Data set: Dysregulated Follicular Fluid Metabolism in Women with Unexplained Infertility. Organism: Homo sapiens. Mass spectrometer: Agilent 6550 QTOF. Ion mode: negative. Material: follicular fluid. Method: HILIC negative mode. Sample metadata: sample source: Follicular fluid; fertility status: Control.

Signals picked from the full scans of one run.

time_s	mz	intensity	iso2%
9	203.8347	3.2e2	-
11	418.6061	5.9e2	-
12	224.8406	4.3e2	-
13	263.8364	9.8e2	-
13	194.9454	8.0e2	-
13	220.8483	7.9e2	-
13	242.9464	3.7e2	-
14	278.9160	3.9e2	-
15	182.9547	3.9e2	-
15	121.0278	2.8e2	-
16	239.9044	9.2e2	-
16	154.9738	6.6e2	-
18	315.8340	5.5e2	-
18	138.9155	5.5e2	-
18	294.8340	5.1e2	-
18	417.6394	4.1e2	-
18	202.7976	3.4e2	-
19	126.8806	5.2e2	-
19	258.8192	4.2e2	-
19	123.8786	3.9e2	-
19	218.8073	3.6e2	-
20	220.8433	7.4e2	-
20	158.9242	7.2e2	-
20	417.6443	5.1e2	-
20	165.8379	4.7e2	-
20	114.9890	4.3e2	-
21	128.8915	7.5e2	-
21	276.8242	5.3e2	-
21	168.9468	4.4e2	-
22	180.8599	5.4e2	-
22	248.9061	5.1e2	-
23	193.8582	5.6e2	-
23	313.8769	4.8e2	-
23	137.8982	4.5e2	-
23	129.0184	2.8e2	-
24	281.8481	5.9e2	-
24	202.8009	5.3e2	-
25	165.8990	5.5e2	-
25	200.9204	5.0e2	-
25	244.9604	4.8e2	-
